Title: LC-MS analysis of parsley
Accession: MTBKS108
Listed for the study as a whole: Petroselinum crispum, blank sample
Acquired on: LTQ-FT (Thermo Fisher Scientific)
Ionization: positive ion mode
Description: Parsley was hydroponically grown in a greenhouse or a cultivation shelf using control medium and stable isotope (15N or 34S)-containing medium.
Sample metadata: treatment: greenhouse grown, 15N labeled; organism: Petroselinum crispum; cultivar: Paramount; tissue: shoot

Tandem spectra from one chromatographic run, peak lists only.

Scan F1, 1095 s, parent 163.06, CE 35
60.94 [2]
89.00 [4]
103.02 [20]
107.01 [9]
116.99 [47]
120.92 [76]
126.99 [5]
130.94 [10]
134.93 [10]
144.99 [100]

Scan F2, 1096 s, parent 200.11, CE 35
71.10 [5]
98.09 [5]
116.10 [6]
122.08 [7]
158.82 [21]
164.00 [13]
172.16 [7]
181.94 [100]
183.05 [52]
191.03 [5]

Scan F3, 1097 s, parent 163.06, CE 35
84.97 [2]
88.94 [3]
102.89 [23]
106.98 [11]
116.97 [41]
120.95 [63]
127.01 [4]
131.05 [10]
134.93 [8]
145.01 [100]

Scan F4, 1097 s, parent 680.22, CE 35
299.27 [14]
306.87 [23]
364.67 [100]
460.64 [12]
471.05 [18]
472.34 [17]
601.82 [18]
645.08 [14]
661.94 [28]
662.57 [67]

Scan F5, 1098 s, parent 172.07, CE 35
55.81 [4]
89.97 [4]
115.02 [4]
122.94 [9]
125.97 [12]
126.78 [4]
129.01 [4]
130.78 [5]
143.93 [8]
153.98 [100]

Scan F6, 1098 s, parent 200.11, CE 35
81.14 [8]
121.23 [9]
128.13 [7]
140.13 [9]
154.10 [8]
156.09 [8]
158.90 [12]
181.93 [100]
183.04 [31]
191.29 [11]

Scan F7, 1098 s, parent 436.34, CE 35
184.30 [5]
376.91 [5]
390.91 [100]
418.91 [4]

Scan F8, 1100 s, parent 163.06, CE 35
84.96 [2]
89.00 [2]
102.97 [20]
106.96 [8]
116.91 [41]
120.92 [63]
126.90 [4]
130.98 [7]
134.92 [10]
145.06 [100]

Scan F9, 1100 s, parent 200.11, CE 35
83.07 [8]
98.01 [9]
122.07 [13]
154.22 [10]
157.96 [7]
158.98 [12]
164.21 [15]
172.03 [12]
181.93 [100]
182.94 [69]

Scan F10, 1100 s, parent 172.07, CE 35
74.12 [9]
88.87 [8]
97.01 [7]
111.84 [11]
113.01 [7]
116.06 [7]
125.95 [20]
127.08 [6]
130.98 [8]
154.13 [100]

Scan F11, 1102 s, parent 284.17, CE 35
104.88 [30]
195.89 [26]
230.88 [49]
242.15 [19]
247.29 [25]
248.37 [100]
249.07 [100]
265.35 [15]
266.14 [61]
270.09 [46]

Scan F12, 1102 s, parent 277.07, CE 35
172.58 [3]
177.12 [3]
213.03 [2]
216.98 [3]
221.12 [5]
230.92 [35]
235.22 [100]
241.14 [3]
258.95 [18]

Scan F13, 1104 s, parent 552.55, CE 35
331.97 [42]
375.97 [7]
377.12 [8]
378.20 [8]
401.36 [8]
419.17 [5]
421.92 [100]
456.72 [5]
504.78 [6]
505.95 [19]

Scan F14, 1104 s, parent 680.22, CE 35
305.15 [44]
307.06 [70]
364.76 [100]
376.90 [42]
418.89 [31]
472.70 [50]
496.10 [43]
496.70 [60]
504.39 [45]
663.17 [74]

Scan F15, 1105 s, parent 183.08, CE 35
68.88 [2]
128.94 [6]
137.05 [10]
141.90 [7]
146.99 [35]
164.94 [100]

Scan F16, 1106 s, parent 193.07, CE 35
135.11 [5]
148.10 [7]
158.09 [6]
162.94 [7]
165.09 [7]
166.20 [6]
173.02 [7]
175.83 [18]
176.94 [100]
179.11 [8]

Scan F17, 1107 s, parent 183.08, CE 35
68.93 [2]
128.97 [6]
137.06 [10]
141.83 [7]
147.03 [33]
164.97 [100]

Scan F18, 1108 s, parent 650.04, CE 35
463.73 [48]
472.75 [37]
473.97 [100]

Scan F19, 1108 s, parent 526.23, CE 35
164.82 [29]
182.91 [100]
183.91 [51]
345.97 [11]
363.64 [14]
365.48 [10]
392.25 [18]
395.98 [27]
438.14 [14]
477.98 [10]

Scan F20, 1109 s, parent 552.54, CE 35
331.96 [58]
359.95 [8]
375.47 [20]
378.48 [11]
401.40 [8]
421.84 [100]
454.04 [6]
505.77 [10]
535.29 [16]
536.64 [10]

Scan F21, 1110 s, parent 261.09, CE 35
130.99 [100]
215.03 [3]
243.07 [7]

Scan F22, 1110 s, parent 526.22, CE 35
182.95 [100]
183.94 [60]
195.08 [6]
349.23 [5]
359.39 [6]
365.26 [6]
395.84 [5]
422.19 [4]
482.23 [3]
508.06 [7]

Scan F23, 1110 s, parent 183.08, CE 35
68.98 [2]
128.95 [5]
136.97 [12]
141.93 [6]
147.03 [30]
164.92 [100]

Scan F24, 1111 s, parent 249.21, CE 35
100.97 [5]
114.96 [30]
116.94 [10]
132.87 [3]
151.03 [4]
172.93 [100]
175.01 [9]
203.02 [6]
221.01 [5]
231.02 [35]

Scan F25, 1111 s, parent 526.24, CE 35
165.89 [33]
183.03 [100]
184.02 [53]
289.93 [12]
304.39 [16]
331.96 [17]
350.04 [18]
395.90 [10]
426.81 [13]
508.09 [16]

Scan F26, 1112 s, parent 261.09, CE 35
130.97 [100]
215.03 [2]
243.14 [10]

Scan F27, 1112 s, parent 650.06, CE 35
469.06 [69]
490.12 [94]
631.15 [100]

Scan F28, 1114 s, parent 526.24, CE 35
165.29 [34]
182.99 [97]
184.01 [100]
347.09 [17]
349.09 [37]
350.05 [42]
391.87 [28]
395.92 [66]
428.06 [18]
441.55 [28]

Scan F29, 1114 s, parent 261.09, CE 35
130.90 [100]
215.06 [3]
243.14 [10]

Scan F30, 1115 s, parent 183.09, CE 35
128.99 [4]
137.03 [15]
141.88 [5]
146.97 [23]
164.92 [100]
